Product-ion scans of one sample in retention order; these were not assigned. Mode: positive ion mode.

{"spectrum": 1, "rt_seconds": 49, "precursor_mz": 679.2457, "mz": [149.064, 151.068, 159.002, 163.071, 219.101, 254.987, 281.927, 335.187, 337.103, 338.106, 339.108, 365.135, 366.139, 367.141, 388.062, 393.119, 430.044, 476.990, 479.155, 507.045, 547.587, 555.538], "rel": [25, 23, 33, 24, 30, 24, 27, 24, 487, 92, 34, 999, 244, 36, 29, 25, 29, 25, 24, 25, 25, 34]}

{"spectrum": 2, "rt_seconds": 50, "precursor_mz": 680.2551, "mz": [150.054, 179.000, 207.128, 217.797, 284.859, 296.043, 336.969, 337.103, 338.111, 360.052, 365.134, 366.137, 383.093, 434.748, 446.071, 456.737, 509.097, 523.094, 534.261, 544.952, 566.288, 590.099], "rel": [54, 59, 54, 62, 65, 57, 74, 962, 161, 68, 999, 334, 65, 68, 57, 65, 62, 59, 59, 62, 71, 62]}

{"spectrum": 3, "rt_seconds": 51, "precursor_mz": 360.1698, "mz": [75.065, 105.033, 106.037, 123.045, 131.053, 135.068, 142.943, 163.074, 164.079, 165.082, 188.070, 190.017, 228.049, 229.044, 267.005, 272.087, 298.133, 301.093, 331.220, 341.152, 342.256, 343.091], "rel": [21, 389, 31, 23, 24, 24, 26, 999, 215, 54, 26, 24, 23, 23, 27, 28, 23, 26, 23, 22, 29, 22]}

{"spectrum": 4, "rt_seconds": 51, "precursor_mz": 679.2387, "mz": [105.036, 150.056, 237.077, 257.026, 272.904, 277.107, 291.895, 308.947, 337.104, 338.106, 339.089, 346.044, 357.164, 365.134, 366.138, 367.142, 369.117, 407.033, 421.172, 425.225, 519.997, 544.878], "rel": [37, 37, 48, 41, 43, 41, 45, 45, 407, 153, 37, 41, 45, 999, 226, 99, 41, 39, 46, 39, 45, 46]}

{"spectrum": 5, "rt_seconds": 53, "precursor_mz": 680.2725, "mz": [97.030, 181.057, 199.088, 204.083, 235.012, 245.109, 273.946, 311.058, 337.105, 338.105, 357.205, 360.014, 365.135, 366.138, 367.133, 371.075, 373.054, 392.973, 505.121, 584.048, 590.152, 651.570], "rel": [27, 29, 23, 31, 21, 21, 25, 28, 505, 133, 26, 22, 999, 241, 25, 23, 24, 24, 22, 22, 22, 23]}

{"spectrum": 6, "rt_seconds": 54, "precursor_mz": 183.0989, "mz": [97.065, 99.960, 113.963, 121.064, 122.059, 123.046, 125.058, 128.043, 137.060, 137.095, 139.071, 139.101, 141.955, 153.053, 155.068, 156.077, 159.973, 165.085, 167.103, 177.069, 181.079, 183.098], "rel": [44, 39, 60, 74, 39, 46, 121, 40, 40, 42, 42, 46, 91, 90, 40, 53, 49, 84, 40, 44, 68, 999]}

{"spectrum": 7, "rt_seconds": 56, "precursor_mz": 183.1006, "mz": [93.034, 107.083, 123.043, 125.061, 126.090, 130.031, 131.087, 135.121, 138.070, 141.091, 143.069, 149.061, 154.054, 160.973, 166.096, 167.067, 167.109, 169.017, 172.072, 172.091, 181.081, 183.098], "rel": [58, 70, 70, 109, 58, 67, 78, 61, 61, 67, 72, 67, 64, 64, 64, 103, 103, 64, 61, 81, 223, 999]}

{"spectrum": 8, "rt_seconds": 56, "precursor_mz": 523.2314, "mz": [105.030, 108.040, 153.064, 189.075, 209.075, 209.135, 221.054, 226.122, 259.963, 337.100, 337.151, 338.105, 348.340, 365.133, 366.135, 386.978, 391.988, 422.094, 428.260, 430.142, 464.262, 513.070], "rel": [57, 63, 57, 66, 110, 63, 63, 75, 75, 364, 72, 69, 57, 999, 438, 63, 60, 60, 69, 69, 57, 57]}

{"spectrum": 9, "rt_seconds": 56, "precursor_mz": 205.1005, "mz": [107.978, 109.067, 113.065, 115.055, 117.056, 118.065, 128.059, 128.947, 130.065, 130.962, 141.055, 143.072, 144.080, 146.060, 151.073, 153.091, 155.065, 159.091, 163.068, 187.090, 188.070, 189.074], "rel": [66, 69, 69, 112, 132, 220, 69, 66, 123, 69, 72, 129, 92, 495, 66, 66, 77, 258, 66, 69, 999, 123]}

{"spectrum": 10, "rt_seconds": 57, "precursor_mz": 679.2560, "mz": [105.030, 147.046, 164.075, 166.991, 183.098, 210.826, 225.074, 259.925, 269.140, 283.970, 313.774, 337.106, 338.100, 339.104, 343.143, 365.133, 366.138, 367.136, 377.023, 426.021, 448.135, 478.028], "rel": [44, 52, 40, 40, 38, 38, 38, 48, 42, 38, 38, 368, 124, 56, 42, 999, 304, 110, 40, 42, 38, 58]}

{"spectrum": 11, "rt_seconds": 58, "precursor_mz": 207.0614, "mz": [105.066, 115.053, 117.058, 118.064, 119.068, 128.046, 142.063, 143.071, 143.998, 144.082, 145.079, 146.058, 147.066, 159.092, 170.064, 188.070, 189.070, 191.021, 192.103, 205.036, 205.103, 207.061], "rel": [59, 152, 112, 250, 76, 56, 67, 182, 59, 87, 67, 418, 121, 62, 65, 999, 171, 62, 59, 62, 70, 101]}

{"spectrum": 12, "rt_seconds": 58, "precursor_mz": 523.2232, "mz": [114.099, 120.081, 145.081, 182.083, 188.072, 201.044, 201.072, 206.104, 207.108, 211.092, 225.937, 268.081, 302.046, 317.167, 328.967, 337.105, 361.271, 364.904, 365.136, 366.135, 367.139, 396.089], "rel": [49, 52, 59, 49, 54, 54, 47, 52, 45, 45, 73, 52, 52, 47, 54, 270, 49, 47, 999, 188, 84, 63]}

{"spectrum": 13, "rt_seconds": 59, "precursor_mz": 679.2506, "mz": [163.073, 243.095, 319.093, 334.121, 335.183, 337.103, 338.106, 365.135, 365.189, 365.221, 366.136, 367.136, 368.155, 368.975, 369.113, 467.296, 517.927, 518.137, 523.999, 527.121, 557.077, 570.193], "rel": [45, 45, 28, 25, 28, 474, 174, 999, 55, 22, 325, 56, 27, 25, 23, 27, 23, 23, 27, 25, 33, 26]}

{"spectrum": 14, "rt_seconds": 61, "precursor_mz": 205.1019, "mz": [91.056, 105.071, 115.054, 117.057, 118.063, 130.065, 132.079, 135.945, 141.056, 142.066, 143.069, 144.079, 145.080, 145.929, 146.059, 147.062, 159.091, 169.085, 170.089, 188.070, 189.072, 190.073], "rel": [30, 30, 88, 65, 99, 47, 72, 43, 44, 39, 34, 98, 38, 37, 320, 78, 83, 37, 44, 999, 175, 42]}

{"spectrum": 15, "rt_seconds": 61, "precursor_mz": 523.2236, "mz": [97.063, 139.074, 168.049, 189.072, 226.996, 244.093, 245.106, 283.987, 321.110, 337.101, 338.102, 346.014, 357.168, 365.134, 366.141, 417.650, 454.106, 462.004, 487.113, 498.495, 513.075, 519.023], "rel": [40, 43, 45, 36, 40, 38, 43, 53, 38, 188, 58, 41, 45, 999, 205, 49, 38, 45, 40, 47, 38, 41]}

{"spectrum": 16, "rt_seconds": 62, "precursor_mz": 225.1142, "mz": [97.996, 141.958, 146.038, 149.058, 149.103, 151.078, 159.059, 160.091, 165.087, 178.087, 179.080, 183.095, 184.991, 185.977, 186.957, 192.053, 199.062, 200.976, 209.078, 209.144, 223.094, 223.208], "rel": [439, 639, 539, 719, 639, 519, 480, 500, 459, 480, 579, 799, 480, 539, 439, 459, 699, 480, 480, 839, 999, 480]}

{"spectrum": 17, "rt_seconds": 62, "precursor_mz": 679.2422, "mz": [105.032, 159.107, 163.073, 183.093, 264.946, 316.131, 330.906, 336.185, 337.103, 338.108, 341.117, 344.142, 365.134, 366.136, 367.142, 375.007, 408.052, 473.095, 475.129, 501.495, 521.290, 535.043], "rel": [63, 72, 75, 60, 57, 85, 63, 66, 589, 103, 57, 66, 999, 241, 94, 60, 72, 63, 69, 57, 60, 60]}

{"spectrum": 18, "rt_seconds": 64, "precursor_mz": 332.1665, "mz": [105.033, 107.069, 136.064, 137.065, 139.051, 149.059, 150.061, 189.075, 197.078, 199.179, 206.959, 219.078, 229.131, 245.069, 255.022, 289.091, 310.980, 314.176, 315.128, 317.164], "rel": [376, 50, 42, 37, 42, 999, 146, 42, 42, 39, 41, 37, 39, 35, 39, 33, 42, 44, 42, 35]}

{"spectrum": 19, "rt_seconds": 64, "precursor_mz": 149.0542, "mz": [89.013, 91.027, 105.034, 105.075, 106.037, 107.046, 113.069, 113.963, 115.963, 118.042, 121.103, 123.007, 123.087, 124.042, 128.988, 131.037, 131.999, 133.066, 141.997, 143.986], "rel": [182, 182, 999, 175, 182, 160, 248, 168, 139, 226, 153, 153, 182, 197, 160, 139, 182, 146, 131, 197]}

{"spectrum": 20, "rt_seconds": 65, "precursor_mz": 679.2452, "mz": [139.041, 189.083, 219.095, 239.077, 265.033, 267.079, 335.220, 337.106, 338.105, 339.109, 341.062, 365.135, 365.767, 366.138, 463.021, 472.087, 492.140, 494.021, 512.098, 534.546, 646.025, 672.981], "rel": [47, 64, 50, 43, 45, 56, 43, 623, 97, 39, 54, 999, 41, 268, 52, 41, 56, 54, 45, 47, 47, 43]}

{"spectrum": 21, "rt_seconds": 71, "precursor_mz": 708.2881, "mz": [221.084, 243.041, 246.141, 279.014, 281.000, 338.928, 364.995, 365.135, 366.137, 367.136, 427.112, 429.071, 586.088], "rel": [59, 49, 62, 49, 59, 57, 52, 999, 289, 101, 74, 69, 54]}

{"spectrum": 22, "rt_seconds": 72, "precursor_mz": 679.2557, "mz": [100.946, 150.059, 163.077, 165.070, 183.101, 218.919, 253.016, 266.933, 303.076, 303.984, 327.994, 337.104, 337.188, 338.105, 365.135, 366.138, 367.133, 461.171, 510.130, 523.053, 523.944, 592.211], "rel": [37, 40, 40, 48, 77, 37, 48, 40, 42, 44, 50, 475, 42, 135, 999, 364, 64, 44, 39, 46, 39, 39]}

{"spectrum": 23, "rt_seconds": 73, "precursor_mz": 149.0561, "mz": [105.033, 113.959, 127.049, 131.064, 138.040, 139.052, 146.995, 149.058], "rel": [337, 52, 63, 65, 57, 63, 57, 999]}

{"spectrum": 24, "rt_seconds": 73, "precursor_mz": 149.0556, "mz": [93.070, 98.987, 105.033, 105.069, 106.037, 107.083, 110.008, 113.057, 125.094, 128.028, 131.067, 131.967, 132.003, 135.045, 137.021, 138.051, 141.062, 146.998, 149.059], "rel": [66, 53, 309, 48, 53, 53, 48, 51, 48, 79, 48, 51, 48, 58, 61, 68, 51, 58, 999]}

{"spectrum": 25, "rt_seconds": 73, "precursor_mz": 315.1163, "mz": [91.064, 105.032, 106.035, 107.071, 113.061, 123.082, 125.062, 130.051, 149.059, 150.060, 151.064, 157.085, 177.088, 179.106, 180.100, 183.099, 197.084, 207.196, 234.081, 245.082, 267.076, 293.092], "rel": [40, 186, 40, 38, 58, 44, 48, 40, 999, 71, 44, 119, 38, 40, 52, 46, 46, 38, 48, 42, 48, 44]}

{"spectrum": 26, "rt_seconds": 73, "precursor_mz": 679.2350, "mz": [103.127, 236.983, 267.941, 301.963, 312.220, 318.043, 337.104, 337.729, 338.110, 361.445, 365.135, 366.137, 367.153, 380.455, 391.057, 395.939, 424.951, 453.556, 527.012, 584.962], "rel": [48, 56, 48, 48, 61, 54, 545, 48, 115, 71, 999, 250, 130, 64, 54, 54, 48, 59, 48, 59]}

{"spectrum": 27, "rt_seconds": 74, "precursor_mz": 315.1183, "mz": [95.051, 105.032, 146.060, 149.059, 150.061, 157.080, 162.095, 163.114, 177.091, 183.098, 184.102, 185.042, 187.923, 193.080, 201.047, 205.053, 215.109, 242.050, 255.076, 262.099, 267.086, 273.076], "rel": [22, 210, 22, 999, 103, 105, 26, 22, 34, 30, 40, 22, 23, 26, 26, 25, 23, 23, 28, 28, 24, 23]}

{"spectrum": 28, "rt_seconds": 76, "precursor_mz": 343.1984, "mz": [105.032, 106.036, 139.039, 145.868, 151.039, 161.883, 162.163, 163.074, 164.076, 165.083, 166.093, 181.083, 183.098, 184.101, 201.112, 229.074, 245.994, 255.019, 307.112, 315.096, 341.173, 341.271], "rel": [662, 97, 47, 45, 43, 51, 41, 999, 101, 39, 39, 66, 765, 152, 41, 47, 47, 41, 41, 43, 43, 76]}

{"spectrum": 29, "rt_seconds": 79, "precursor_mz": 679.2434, "mz": [105.028, 149.059, 221.092, 242.047, 334.143, 335.377, 337.104, 337.809, 338.110, 339.114, 365.136, 366.139, 366.186, 366.882, 367.135, 458.038, 484.081, 495.583, 535.581, 537.746, 560.541, 563.406], "rel": [29, 29, 27, 41, 29, 32, 565, 27, 63, 47, 999, 112, 29, 32, 66, 28, 28, 27, 32, 28, 33, 33]}

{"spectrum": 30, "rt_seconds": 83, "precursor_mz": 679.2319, "mz": [105.034, 164.070, 164.917, 199.062, 227.086, 243.099, 270.113, 317.008, 337.103, 337.236, 338.109, 339.141, 365.133, 366.135, 367.148, 434.002, 490.066, 496.557, 500.939, 588.596, 592.134], "rel": [54, 49, 45, 47, 43, 94, 52, 43, 636, 52, 67, 47, 999, 435, 52, 43, 43, 54, 45, 40, 43]}

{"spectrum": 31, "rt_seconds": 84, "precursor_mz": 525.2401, "mz": [165.093, 179.002, 189.083, 197.011, 233.039, 237.074, 253.082, 279.037, 337.108, 338.104, 339.093, 355.138, 365.134, 366.137, 367.134, 369.108, 370.049, 471.336], "rel": [43, 51, 41, 39, 47, 43, 39, 51, 102, 69, 43, 47, 999, 139, 39, 39, 41, 41]}

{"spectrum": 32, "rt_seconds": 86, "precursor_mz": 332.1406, "mz": [105.033, 106.037, 119.083, 149.058, 150.061, 151.064, 151.095, 151.115, 155.105, 159.017, 159.102, 175.030, 185.037, 188.087, 199.115, 212.977, 213.941, 229.035, 233.072, 262.099, 315.117, 330.179], "rel": [243, 67, 39, 999, 195, 46, 37, 35, 35, 48, 37, 41, 37, 46, 39, 43, 37, 45, 46, 56, 39, 39]}

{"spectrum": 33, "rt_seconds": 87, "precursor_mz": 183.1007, "mz": [97.969, 107.081, 108.044, 121.031, 123.044, 125.060, 127.049, 134.033, 137.097, 139.037, 141.956, 145.057, 152.035, 155.105, 158.023, 159.072, 165.089, 166.085, 174.074, 181.027, 181.081, 183.098], "rel": [123, 56, 53, 64, 104, 61, 59, 120, 72, 77, 88, 67, 85, 56, 61, 64, 171, 56, 56, 69, 264, 999]}

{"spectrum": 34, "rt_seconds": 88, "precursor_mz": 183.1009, "mz": [97.969, 99.041, 105.069, 109.065, 110.071, 113.093, 121.031, 123.041, 123.083, 125.058, 127.077, 131.972, 136.082, 139.074, 139.981, 141.960, 155.103, 159.966, 165.087, 170.060, 181.082, 183.098], "rel": [61, 61, 54, 56, 54, 54, 59, 56, 63, 145, 77, 96, 68, 103, 54, 54, 56, 56, 122, 54, 291, 999]}

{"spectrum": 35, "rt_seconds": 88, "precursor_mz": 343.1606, "mz": [105.032, 120.057, 150.068, 158.987, 159.079, 163.074, 164.077, 165.077, 171.078, 181.082, 183.098, 184.100, 201.112, 213.988, 228.024, 237.108, 245.016, 252.074, 265.098, 285.037, 327.051, 341.190], "rel": [623, 37, 41, 41, 46, 999, 227, 77, 48, 162, 724, 83, 41, 42, 37, 44, 37, 37, 37, 44, 46, 65]}

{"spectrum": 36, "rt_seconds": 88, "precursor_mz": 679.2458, "mz": [102.056, 105.032, 141.088, 189.053, 284.896, 289.982, 302.164, 305.060, 311.293, 336.126, 337.104, 338.102, 339.101, 364.176, 365.135, 366.138, 367.135, 408.977, 433.415, 474.038, 511.581, 589.008], "rel": [40, 50, 40, 50, 46, 54, 52, 44, 48, 48, 712, 178, 46, 42, 999, 250, 85, 44, 52, 44, 42, 44]}

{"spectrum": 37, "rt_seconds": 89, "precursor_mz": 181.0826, "mz": [91.054, 95.972, 99.042, 109.065, 113.038, 119.940, 123.044, 123.081, 125.057, 127.080, 133.025, 141.062, 141.958, 155.065, 156.035, 163.077, 164.950, 165.089, 170.074, 171.088, 179.074, 181.082], "rel": [236, 236, 460, 460, 258, 247, 247, 438, 258, 270, 640, 258, 359, 337, 292, 303, 337, 932, 337, 247, 281, 999]}

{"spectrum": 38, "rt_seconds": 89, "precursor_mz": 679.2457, "mz": [143.104, 197.003, 232.138, 237.984, 245.100, 272.100, 293.957, 316.004, 337.105, 338.109, 339.109, 364.168, 365.135, 366.136, 367.142, 489.533, 507.891, 560.922, 633.109], "rel": [41, 43, 50, 43, 41, 35, 50, 35, 469, 77, 41, 35, 999, 299, 60, 56, 35, 37, 35]}

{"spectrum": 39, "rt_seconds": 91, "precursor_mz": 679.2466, "mz": [149.057, 249.059, 260.143, 287.132, 294.032, 299.109, 333.765, 335.205, 337.103, 338.105, 339.106, 343.136, 365.135, 366.136, 367.142, 426.255, 439.979, 527.125, 531.132, 533.131, 562.533, 596.530], "rel": [22, 33, 22, 33, 24, 22, 22, 25, 608, 194, 39, 25, 999, 196, 47, 22, 29, 24, 28, 34, 22, 24]}

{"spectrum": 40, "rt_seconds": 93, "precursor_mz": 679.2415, "mz": [183.004, 197.136, 215.182, 223.279, 243.987, 265.027, 278.062, 337.105, 337.218, 338.106, 339.108, 365.135, 366.140, 387.154, 389.136, 397.134, 409.097, 457.694, 471.047, 516.503, 555.033, 559.021], "rel": [36, 39, 36, 34, 41, 38, 34, 493, 38, 111, 38, 999, 339, 41, 34, 41, 39, 39, 38, 38, 46, 38]}

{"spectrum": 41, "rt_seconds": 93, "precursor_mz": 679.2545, "mz": [95.047, 216.034, 243.103, 289.001, 295.947, 335.216, 337.105, 338.106, 338.178, 339.102, 340.112, 365.135, 366.137, 367.136, 367.225, 453.103, 453.967, 459.107, 470.133, 486.595, 562.227, 639.005], "rel": [47, 45, 43, 41, 43, 41, 475, 257, 49, 45, 47, 999, 300, 80, 47, 45, 47, 49, 55, 45, 43, 57]}

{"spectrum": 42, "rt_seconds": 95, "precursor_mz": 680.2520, "mz": [261.102, 289.008, 291.165, 337.105, 338.108, 339.108, 353.073, 365.136, 366.140, 367.136, 444.754, 455.120, 489.859, 505.162, 560.545], "rel": [43, 54, 43, 571, 106, 39, 50, 999, 278, 65, 48, 54, 43, 48, 59]}

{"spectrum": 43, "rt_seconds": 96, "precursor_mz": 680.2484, "mz": [227.026, 229.023, 247.087, 337.102, 338.105, 339.105, 365.136, 366.138, 367.136, 402.980, 413.128, 518.063], "rel": [45, 39, 49, 448, 121, 31, 999, 228, 88, 39, 43, 56]}

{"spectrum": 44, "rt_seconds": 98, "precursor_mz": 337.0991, "mz": [118.066, 118.995, 141.093, 159.112, 173.016, 176.989, 178.054, 181.082, 183.096, 187.978, 195.064, 207.151, 230.077, 232.924, 235.040, 258.082, 273.082, 287.092, 301.124, 319.061, 321.313, 337.104], "rel": [21, 17, 22, 23, 17, 18, 20, 123, 19, 19, 17, 17, 19, 17, 17, 17, 24, 17, 18, 21, 17, 999]}

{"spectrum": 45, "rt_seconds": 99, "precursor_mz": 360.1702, "mz": [96.938, 98.973, 105.033, 112.055, 116.980, 132.065, 135.038, 150.061, 163.074, 163.195, 164.076, 195.057, 200.104, 215.021, 231.058, 257.070, 274.048, 277.075, 278.098, 287.088, 321.103, 331.090], "rel": [38, 40, 434, 41, 33, 33, 35, 33, 999, 43, 188, 51, 41, 33, 56, 33, 38, 35, 38, 40, 35, 35]}

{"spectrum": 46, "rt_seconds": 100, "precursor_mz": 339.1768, "mz": [83.070, 135.004, 163.071, 169.079, 181.085, 183.096, 195.062, 198.045, 207.065, 213.877, 218.035, 223.066, 224.038, 245.088, 253.022, 259.118, 265.053, 275.205, 300.028, 313.063, 335.890, 337.102], "rel": [37, 43, 60, 37, 112, 73, 43, 45, 49, 35, 47, 35, 43, 35, 35, 41, 39, 47, 35, 39, 52, 999]}

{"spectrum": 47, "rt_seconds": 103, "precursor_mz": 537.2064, "mz": [105.031, 143.951, 169.030, 203.036, 221.219, 223.086, 225.106, 254.022, 256.994, 301.049, 305.070, 335.213, 337.103, 337.185, 338.110, 365.136, 366.131, 399.011, 405.158, 446.126, 475.004, 507.497], "rel": [56, 77, 62, 59, 62, 68, 119, 62, 74, 62, 62, 68, 999, 71, 190, 175, 62, 77, 62, 62, 68, 59]}

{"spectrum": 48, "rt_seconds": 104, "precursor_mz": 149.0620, "mz": [94.961, 104.068, 105.031, 106.037, 114.965, 115.008, 115.073, 116.027, 119.014, 119.031, 121.061, 123.078, 124.033, 126.968, 131.098, 131.999, 137.058, 138.040, 149.058], "rel": [90, 82, 226, 72, 72, 93, 75, 82, 90, 100, 72, 86, 72, 75, 75, 86, 93, 90, 999]}

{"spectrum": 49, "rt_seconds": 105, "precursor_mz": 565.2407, "mz": [105.034, 147.049, 158.088, 183.106, 184.994, 228.118, 240.910, 249.157, 291.040, 302.987, 303.090, 304.987, 309.038, 336.127, 337.102, 338.193, 365.134, 366.134, 373.407, 390.114, 402.964, 521.109], "rel": [50, 60, 50, 50, 65, 52, 50, 52, 52, 50, 57, 52, 65, 70, 105, 60, 999, 125, 55, 50, 50, 52]}

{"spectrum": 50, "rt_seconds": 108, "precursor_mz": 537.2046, "mz": [197.022, 223.088, 224.100, 225.109, 273.104, 293.116, 297.139, 311.089, 333.137, 337.103, 338.104, 339.112, 340.783, 350.113, 355.179, 357.102, 365.134, 367.034, 382.132, 393.017, 402.090, 496.220], "rel": [53, 122, 97, 58, 48, 46, 53, 48, 53, 999, 81, 97, 51, 46, 51, 62, 157, 55, 62, 46, 48, 55]}

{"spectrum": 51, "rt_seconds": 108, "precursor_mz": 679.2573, "mz": [140.039, 224.032, 257.064, 265.111, 269.111, 270.031, 285.007, 337.104, 338.109, 339.113, 365.134, 366.136, 367.145, 389.023, 446.059, 513.562, 572.574, 592.647, 631.464], "rel": [40, 42, 35, 37, 37, 40, 40, 547, 72, 53, 999, 323, 61, 35, 37, 37, 39, 39, 40]}

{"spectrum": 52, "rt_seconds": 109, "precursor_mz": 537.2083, "mz": [148.088, 201.058, 215.979, 221.193, 223.057, 223.088, 225.107, 226.115, 256.121, 276.992, 279.117, 300.052, 301.148, 336.171, 337.103, 338.110, 339.108, 340.108, 343.073, 364.658, 365.137, 445.975], "rel": [46, 63, 55, 50, 52, 69, 134, 73, 50, 48, 50, 48, 71, 48, 999, 267, 48, 71, 46, 46, 141, 48]}

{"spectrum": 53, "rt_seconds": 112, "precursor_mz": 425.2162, "mz": [127.076, 139.036, 165.065, 181.150, 183.109, 185.081, 193.043, 207.065, 223.093, 224.095, 225.074, 225.106, 227.086, 233.078, 265.094, 284.121, 291.088, 292.083, 294.107, 321.071, 365.140, 406.135], "rel": [78, 120, 78, 68, 75, 78, 78, 78, 999, 250, 81, 525, 71, 84, 78, 75, 227, 78, 84, 71, 143, 94]}

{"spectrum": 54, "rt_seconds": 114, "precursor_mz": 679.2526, "mz": [163.076, 181.086, 191.032, 264.965, 297.101, 310.231, 335.956, 337.103, 338.105, 339.119, 354.839, 364.984, 365.134, 366.139, 417.062, 437.031, 451.045, 461.103, 479.094, 506.768, 553.086, 674.799], "rel": [54, 51, 59, 54, 66, 54, 56, 372, 81, 54, 66, 59, 999, 316, 56, 54, 56, 51, 51, 51, 71, 64]}

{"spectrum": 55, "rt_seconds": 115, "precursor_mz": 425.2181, "mz": [123.046, 139.035, 149.059, 152.968, 174.788, 183.130, 193.082, 223.092, 224.099, 225.072, 225.108, 226.112, 250.146, 265.111, 283.030, 291.083, 292.085, 293.103, 323.108, 339.082, 365.133, 383.093], "rel": [114, 91, 110, 102, 117, 102, 106, 942, 166, 83, 999, 129, 87, 106, 95, 397, 144, 87, 98, 95, 132, 102]}

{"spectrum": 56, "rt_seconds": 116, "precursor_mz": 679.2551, "mz": [116.038, 147.044, 171.994, 212.942, 217.108, 224.032, 229.098, 261.070, 293.122, 337.104, 338.109, 339.132, 365.136, 366.138, 367.135, 377.147, 421.017, 460.083, 480.108, 497.585, 673.317, 676.633], "rel": [45, 40, 40, 40, 36, 50, 40, 41, 38, 356, 115, 56, 999, 365, 106, 47, 40, 49, 41, 38, 49, 47]}

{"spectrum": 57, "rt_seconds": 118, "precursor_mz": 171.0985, "mz": [108.019, 109.030, 109.065, 110.036, 110.069, 111.004, 111.043, 113.019, 126.030, 130.006, 132.004, 135.080, 138.044, 138.062, 141.053, 142.057, 145.033, 151.071, 155.105, 169.047, 169.082, 171.098], "rel": [35, 50, 68, 34, 38, 106, 50, 38, 70, 47, 51, 34, 43, 46, 310, 47, 39, 42, 63, 350, 45, 999]}

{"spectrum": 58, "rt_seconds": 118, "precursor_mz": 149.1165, "mz": [105.033, 106.037, 107.085, 109.018, 112.046, 113.964, 116.029, 119.083, 120.088, 121.029, 121.051, 123.010, 123.971, 125.053, 130.042, 131.087, 138.042, 140.042], "rel": [999, 309, 323, 353, 323, 338, 353, 309, 294, 323, 441, 367, 353, 294, 338, 309, 338, 309]}

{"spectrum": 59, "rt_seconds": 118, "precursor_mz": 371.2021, "mz": [110.976, 112.086, 171.098, 171.149, 172.036, 172.106, 173.075, 203.008, 211.104, 216.078, 221.084, 223.093, 224.102, 225.108, 262.090, 265.118, 283.164, 311.177, 329.151, 331.109, 353.226, 361.173], "rel": [65, 71, 999, 65, 65, 71, 68, 81, 71, 71, 130, 503, 68, 295, 75, 75, 75, 78, 68, 78, 84, 88]}

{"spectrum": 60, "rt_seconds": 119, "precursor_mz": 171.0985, "mz": [94.998, 97.060, 98.035, 102.012, 105.069, 108.920, 109.029, 109.063, 111.005, 113.059, 123.080, 126.032, 129.037, 138.037, 141.053, 142.057, 150.059, 153.090, 155.108, 159.039, 169.050, 171.098], "rel": [19, 24, 17, 18, 18, 17, 56, 44, 33, 33, 40, 63, 21, 22, 227, 43, 20, 26, 26, 18, 108, 999]}

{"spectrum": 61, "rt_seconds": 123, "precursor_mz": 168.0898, "mz": [109.025, 109.063, 111.008, 111.041, 111.082, 117.091, 118.083, 120.078, 125.059, 125.097, 127.038, 131.106, 132.104, 139.074, 141.054, 141.090, 149.116, 150.120, 151.075, 153.088, 157.065, 168.090], "rel": [119, 106, 489, 106, 71, 95, 79, 111, 190, 100, 103, 152, 68, 71, 396, 117, 999, 138, 152, 100, 76, 350]}

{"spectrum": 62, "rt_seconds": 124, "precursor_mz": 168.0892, "mz": [109.029, 109.064, 111.008, 112.044, 113.057, 117.092, 118.095, 121.035, 123.043, 125.059, 126.030, 131.106, 139.073, 141.054, 143.100, 144.103, 149.117, 150.119, 151.075, 153.003, 153.087, 168.090], "rel": [123, 94, 187, 56, 52, 153, 94, 52, 92, 227, 259, 259, 80, 199, 54, 60, 999, 102, 117, 68, 72, 145]}

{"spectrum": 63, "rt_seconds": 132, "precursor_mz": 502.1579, "mz": [107.050, 121.088, 142.051, 150.056, 153.091, 163.038, 163.069, 185.090, 191.062, 199.081, 205.084, 245.116, 283.114, 283.150, 313.126, 363.114, 388.846, 430.159, 450.483, 482.184, 499.154, 502.161], "rel": [115, 115, 111, 115, 107, 120, 107, 146, 107, 115, 107, 120, 111, 115, 124, 124, 111, 111, 111, 111, 111, 999]}

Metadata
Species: Homo sapiens
Mass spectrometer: maXis
Study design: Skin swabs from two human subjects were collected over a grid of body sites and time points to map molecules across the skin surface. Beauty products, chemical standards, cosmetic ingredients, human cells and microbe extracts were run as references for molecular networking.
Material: skin swab
Data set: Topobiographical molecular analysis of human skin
